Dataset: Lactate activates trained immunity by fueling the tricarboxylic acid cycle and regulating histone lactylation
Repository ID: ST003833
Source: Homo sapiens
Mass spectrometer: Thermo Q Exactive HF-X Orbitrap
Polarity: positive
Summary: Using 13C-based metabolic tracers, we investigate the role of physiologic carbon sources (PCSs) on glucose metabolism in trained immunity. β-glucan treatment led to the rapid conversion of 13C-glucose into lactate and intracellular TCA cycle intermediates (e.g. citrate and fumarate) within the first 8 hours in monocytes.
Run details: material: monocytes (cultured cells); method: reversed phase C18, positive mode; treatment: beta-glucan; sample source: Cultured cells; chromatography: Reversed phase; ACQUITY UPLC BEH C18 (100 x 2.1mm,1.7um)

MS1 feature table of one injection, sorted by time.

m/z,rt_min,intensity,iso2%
705.5053,10.74,2.7e4,-
729.5820,10.74,2.3e4,-
672.5255,10.74,2.0e4,-
752.5211,10.77,1.8e5,-
856.5054,10.77,1.7e5,-
896.6492,10.77,1.6e5,-
756.5886,10.77,1.2e5,-
813.6832,10.77,1.2e5,-
770.6018,10.77,1.2e5,-
832.5111,10.77,1.1e5,-
810.5064,10.77,1.0e5,-
938.5483,10.77,9.3e4,-
660.5101,10.77,8.5e4,-
774.5049,10.77,6.3e4,-
835.6650,10.77,6.3e4,-
866.4615,10.77,6.1e4,44
892.5057,10.77,5.5e4,-
829.6492,10.77,5.3e4,-
840.6818,10.77,5.1e4,-
854.4916,10.77,4.9e4,-
825.6829,10.77,4.4e4,-
805.6108,10.77,4.3e4,-
681.5054,10.77,3.3e4,-
883.5272,10.77,3.1e4,-
847.6635,10.77,2.6e4,-
688.5188,10.77,2.0e4,-
653.5498,10.80,1.3e5,-
749.5471,10.80,6.3e4,-
698.6066,10.80,5.6e4,-
691.5050,10.80,5.2e4,-
914.5482,10.80,4.7e4,-
646.5758,10.80,4.7e4,-
736.5265,10.80,4.6e4,-
702.5058,10.84,1.4e5,-
818.5660,10.84,1.3e5,-
724.4879,10.84,5.9e4,-
757.5576,10.84,5.7e4,-
794.6404,10.84,5.0e4,-
878.4889,10.84,3.1e4,-
750.5035,10.86,1.3e5,-
688.5861,10.86,1.1e5,-
842.5648,10.86,1.1e5,-
782.6035,10.86,8.8e4,-
1002.7514,10.86,6.3e4,-
829.6032,10.86,5.7e4,-
716.5215,10.86,4.7e4,-
876.7990,10.86,4.0e4,-
881.7549,10.86,3.9e4,-
888.4448,10.86,3.8e4,-
820.5825,10.90,1.8e5,-
796.6159,10.90,1.8e5,-
727.5322,10.90,1.3e5,-
864.6087,10.90,1.0e5,-
858.5594,10.90,8.2e4,-
655.4901,10.90,7.8e4,-
886.5901,10.90,6.9e4,-
888.6425,10.90,5.9e4,-
760.5258,10.90,5.1e4,-
944.5585,10.90,4.8e4,-
657.5423,10.90,3.3e4,-
890.5497,10.90,3.0e4,-
916.6721,10.90,2.9e4,-
839.5322,10.92,1.8e5,-
836.5767,10.92,1.7e5,-
866.6613,10.92,1.7e5,-
654.5657,10.92,1.5e5,-
876.6065,10.92,7.5e4,-
659.5222,10.92,7.5e4,-
814.5935,10.92,6.5e4,-
844.5075,10.92,5.2e4,-
795.5714,10.92,3.6e4,-
714.6016,10.92,2.8e4,-
796.5842,10.95,7.3e4,-
817.4968,10.95,5.6e4,-
885.4948,10.95,3.0e4,-
652.5863,10.95,2.4e4,-
776.5782,10.98,1.4e5,-
840.5132,10.98,9.1e4,-
864.5469,10.98,5.4e4,-
862.5912,10.98,4.8e4,-
770.5671,10.98,3.8e4,-
712.5263,10.98,2.9e4,-
916.5652,11.01,1.9e5,-
726.5028,11.01,1.5e5,-
788.5419,11.01,9.1e4,-
904.4773,11.01,8.6e4,-
793.4963,11.01,7.4e4,-
946.5416,11.01,6.7e4,-
804.5869,11.01,5.2e4,-
750.5406,11.01,4.5e4,-
667.2838,11.01,4.4e4,-
810.5243,11.01,3.0e4,-
892.5226,11.04,1.8e5,-
842.5065,11.04,1.7e5,-
855.5200,11.04,8.2e4,-
850.6661,11.04,7.7e4,-
906.4772,11.04,7.0e4,-
786.5416,11.04,6.0e4,-
757.5446,11.04,5.8e4,-
980.4664,11.04,5.7e4,-
890.5122,11.04,2.6e4,-
721.5829,11.06,1.6e5,-
760.4865,11.06,1.3e5,-
742.5366,11.06,8.6e4,-
734.5686,11.06,7.3e4,-
814.5716,11.09,8.8e4,-
655.5649,11.09,7.8e4,-
776.5560,11.12,1.7e5,-
832.6188,11.12,1.5e5,-
898.5426,11.12,1.4e5,-
883.5331,11.12,8.7e4,-
824.0253,11.12,7.1e4,-
702.5339,11.12,3.3e4,-
891.5195,11.15,1.2e5,-
934.4867,11.15,1.0e5,-
811.5999,11.18,1.5e5,-
824.0094,11.18,1.3e5,-
904.5700,11.18,1.2e5,-
714.5403,11.18,1.1e5,-
825.0043,11.18,1.1e5,-
672.5913,11.18,6.4e4,-
821.0243,11.18,6.2e4,-
665.2658,11.18,5.1e4,-
843.5628,11.18,4.5e4,-
644.4926,11.18,4.1e4,-
659.2484,11.18,4.0e4,-
727.5708,11.18,3.0e4,-
841.0491,11.20,1.9e5,-
818.6111,11.20,1.7e5,-
760.5815,11.20,1.5e5,-
711.5400,11.20,1.5e5,-
821.5862,11.20,1.5e5,-
926.5737,11.20,1.4e5,-
798.5035,11.20,1.0e5,-
809.6468,11.20,8.9e4,-
692.5199,11.20,8.2e4,-
790.6299,11.20,7.8e4,-
675.2200,11.20,6.2e4,-
845.0255,11.20,4.8e4,-
672.5244,11.20,2.6e4,-
906.4919,11.23,1.9e5,100
826.0425,11.23,1.8e5,-
818.0553,11.23,1.3e5,-
890.5192,11.23,1.2e5,-
870.5587,11.23,1.1e5,-
752.5561,11.23,8.2e4,-
910.4852,11.23,6.9e4,-
948.4976,11.23,3.9e4,-
917.6789,11.23,3.5e4,-
736.5833,11.23,3.4e4,-
812.5175,11.26,1.6e5,-
907.6015,11.26,1.2e5,-
846.5967,11.26,1.1e5,-
715.5727,11.26,1.1e5,-
738.5412,11.26,1.0e5,-
800.6517,11.26,9.9e4,-
952.5882,11.26,8.7e4,-
786.5392,11.26,7.2e4,-
808.1284,11.26,7.1e4,-
867.5206,11.26,6.5e4,-
786.5986,11.26,6.5e4,-
810.5384,11.26,4.9e4,-
645.3022,11.26,2.4e4,-
800.5325,11.26,2.4e4,-
680.5804,11.29,1.7e5,-
796.5837,11.29,1.0e5,-
840.6836,11.29,5.6e4,-
685.5353,11.29,4.9e4,-
829.5151,11.29,3.4e4,-
823.5667,11.29,2.4e4,-
884.4933,11.32,1.5e5,-
809.5281,11.32,1.2e5,-
838.6258,11.32,1.1e5,-
728.5572,11.32,5.2e4,-
811.5243,11.32,5.1e4,-
934.5116,11.32,5.0e4,-
826.6667,11.32,4.5e4,-
822.0281,11.32,4.1e4,-
838.5572,11.35,1.6e5,-
852.6077,11.35,8.6e4,-
667.2847,11.35,7.3e4,-
824.6110,11.35,6.1e4,-
827.6690,11.35,4.1e4,-
844.5811,11.37,1.7e5,-
808.4843,11.37,9.9e4,-
722.5095,11.37,9.6e4,-
760.5628,11.37,9.3e4,-
690.5412,11.37,6.9e4,-
772.5803,11.37,5.8e4,-
798.5399,11.37,2.5e4,-
806.1550,11.43,1.9e5,-
907.4948,11.43,1.1e5,-
760.5253,11.43,6.5e4,-
905.4967,11.43,5.2e4,-
844.5206,11.45,1.8e5,-
716.5557,11.45,6.1e4,-
649.5170,11.47,1.6e5,-
806.6479,11.47,1.5e5,-
829.0486,11.47,1.5e5,-
806.6736,11.47,1.4e5,-
849.0334,11.47,3.6e4,-
881.5730,11.50,1.3e5,-
839.0492,11.50,1.0e5,-
831.0623,11.50,9.6e4,-
822.0319,11.53,1.2e5,-
836.0371,11.53,8.8e4,-
814.0416,11.53,6.3e4,-
751.5694,11.53,6.2e4,-
659.2481,11.53,3.6e4,-
882.4928,11.55,1.8e5,84
806.0550,11.55,1.1e5,-
809.0254,11.55,9.3e4,-
830.0590,11.55,5.5e4,-
843.5219,11.55,4.7e4,-
804.5824,11.58,8.6e4,-
866.5196,11.58,8.4e4,-
850.5389,11.58,3.6e4,-
815.0480,11.61,7.0e4,-
809.5403,11.63,1.7e5,-
806.0179,11.63,1.1e5,-
798.0311,11.63,8.2e4,-
802.4450,11.63,6.9e4,-
811.5373,11.65,1.1e5,-
754.5714,11.65,4.4e4,-
785.5283,11.68,1.8e5,-
858.4900,11.68,1.2e5,61
770.0553,11.68,8.9e4,-
778.0414,11.68,8.8e4,-
802.0306,11.70,1.9e5,-
848.5358,11.70,1.6e5,-
815.5608,11.70,1.4e5,-
757.1492,11.70,1.1e5,-
793.5153,11.70,9.8e4,-
789.0649,11.70,9.4e4,-
828.5274,11.70,6.6e4,-
809.5160,11.70,5.2e4,-
892.4991,11.70,5.2e4,-
842.5184,11.70,4.4e4,-
758.9352,11.70,4.4e4,-
882.5822,11.70,3.5e4,-
764.5760,11.70,2.7e4,-
784.6164,11.73,1.5e5,-
806.5207,11.73,1.1e5,-
784.6372,11.73,1.1e5,-
799.0355,11.73,9.5e4,-
748.5839,11.73,8.4e4,-
880.5428,11.73,7.8e4,-
815.0377,11.73,6.7e4,-
817.0373,11.73,6.2e4,-
816.0376,11.73,5.7e4,-
759.9786,11.73,4.8e4,-
885.5123,11.73,4.7e4,-
666.6020,11.73,3.0e4,-
886.5076,11.76,8.4e4,-
812.0449,11.76,4.8e4,-
874.5515,11.78,1.9e5,-
730.5717,11.78,1.0e5,-
954.6025,11.78,8.1e4,-
884.6140,11.78,7.9e4,-
869.5843,11.78,4.8e4,-
858.5420,11.78,3.4e4,-
716.5572,11.81,1.7e5,-
876.5733,11.81,1.6e5,-
823.5432,11.81,1.1e5,-
819.0661,11.81,5.4e4,-
820.0596,11.81,4.3e4,-
853.5511,11.81,3.3e4,-
704.5572,11.81,3.2e4,-
813.6810,11.81,2.9e4,-
825.0465,11.81,2.8e4,-
946.5753,11.83,1.7e5,-
898.5522,11.83,1.2e5,-
827.5441,11.83,9.3e4,-
856.5416,11.83,5.9e4,-
800.5572,11.86,1.9e5,-
792.6428,11.86,1.2e5,-
792.6550,11.86,7.6e4,-
804.5283,11.86,4.4e4,-
799.0586,11.86,3.8e4,-
908.5068,11.86,3.6e4,-
823.0672,11.86,3.6e4,-
860.5615,11.86,2.6e4,-
822.5384,11.88,8.0e4,-
765.5853,11.88,6.2e4,-
786.4744,11.88,2.5e4,-
795.0235,11.88,1.9e4,-
658.5392,11.91,1.9e5,-
894.5132,11.91,1.5e5,59
892.5123,11.91,1.4e5,-
903.5914,11.91,1.2e5,-
836.5387,11.91,1.0e5,-
908.5733,11.91,9.4e4,-
726.5772,11.91,9.2e4,-
886.5530,11.91,9.0e4,-
876.5390,11.91,8.8e4,-
821.5463,11.91,7.7e4,-
811.0691,11.91,7.5e4,-
663.4945,11.91,7.4e4,-
933.5155,11.91,7.2e4,-
820.0467,11.91,6.0e4,86
658.5086,11.91,4.8e4,-
824.0756,11.91,4.7e4,-
714.5392,11.91,4.6e4,-
891.5162,11.91,4.2e4,-
868.6763,11.91,4.2e4,-
792.6794,11.91,4.0e4,-
931.6087,11.91,3.9e4,-
688.5182,11.91,3.8e4,-
861.5422,11.91,3.7e4,-
792.9883,11.91,3.6e4,-
805.6392,11.91,3.4e4,-
663.4517,11.91,3.4e4,-
960.4995,11.91,2.7e4,-
730.5366,11.94,1.4e5,-
740.5551,11.94,1.1e5,-
882.5956,11.94,1.0e5,-
838.5540,11.94,9.1e4,-
788.6142,11.94,2.7e4,-
836.5140,11.96,1.8e5,-
738.5412,11.96,1.0e5,-
815.6975,11.96,9.5e4,-
910.6297,11.96,7.3e4,-
846.4705,11.99,1.4e5,-
791.0380,11.99,6.9e4,-
812.5275,12.02,1.8e5,-
832.5484,12.02,1.6e5,-
803.5368,12.02,1.1e5,-
825.0652,12.02,7.8e4,-
975.5256,12.02,5.2e4,-
834.6713,12.04,1.8e5,-
834.1574,12.04,1.0e5,-
856.6270,12.07,7.3e4,-
856.6191,12.07,5.7e4,-
834.7385,12.10,1.8e5,-
934.5245,12.10,1.2e5,101
836.2472,12.10,1.1e5,-
847.0870,12.10,6.5e4,-
836.0310,12.10,4.3e4,-
718.5368,12.13,1.7e5,-
753.5852,12.13,1.2e5,-
918.5509,12.13,7.0e4,-
803.5542,12.13,6.0e4,-
925.5721,12.15,1.8e5,-
882.5955,12.15,1.7e5,-
826.0563,12.15,1.4e5,-
817.5703,12.15,8.2e4,-
658.5391,12.18,1.8e5,-
787.5437,12.18,1.8e5,-
759.1607,12.18,1.3e5,-
762.0149,12.18,1.0e5,-
862.5056,12.18,9.5e4,-
860.5072,12.18,9.5e4,-
779.6007,12.21,1.8e5,-
808.0757,12.21,1.6e5,-
804.5643,12.21,1.6e5,-
812.0479,12.21,1.1e5,-
809.0351,12.24,1.9e5,-
810.6681,12.24,1.4e5,-
841.5693,12.24,4.9e4,-
818.0356,12.24,3.2e4,-
920.5994,12.26,1.8e5,-
816.9965,12.26,8.8e4,-
894.5520,12.29,1.9e5,-
812.1760,12.29,1.8e5,-
816.5493,12.29,1.4e5,-
823.0927,12.29,1.2e5,-
871.5541,12.29,1.2e5,-
684.5544,12.29,1.1e5,-
818.0712,12.29,1.1e5,-
878.5740,12.29,1.0e5,-
909.5278,12.29,8.6e4,-
914.5192,12.29,7.8e4,-
827.0585,12.29,7.6e4,-
831.5707,12.29,6.8e4,-
816.6054,12.29,5.6e4,-
644.4929,12.29,4.5e4,-
814.5058,12.34,3.4e4,-
926.5842,12.37,1.4e5,-
774.5396,12.37,1.4e5,-
785.1049,12.37,1.3e5,-
808.5361,12.37,1.3e5,-
801.0511,12.37,1.1e5,-
821.0809,12.37,1.0e5,-
833.5490,12.37,9.4e4,-
938.5386,12.37,8.7e4,-
756.5880,12.37,8.0e4,-
782.6045,12.37,7.0e4,-
802.6669,12.37,3.5e4,-
821.5246,12.37,3.0e4,-
672.5238,12.37,2.8e4,-
682.8851,12.37,2.3e4,-
840.0675,12.40,1.3e5,-
838.5670,12.40,1.1e5,-
831.0805,12.40,9.3e4,-
836.6735,12.40,6.3e4,-
787.6673,12.40,6.2e4,-
874.5688,12.40,5.7e4,-
792.6072,12.40,4.5e4,-
786.1967,12.40,4.4e4,-
786.9900,12.40,4.1e4,-
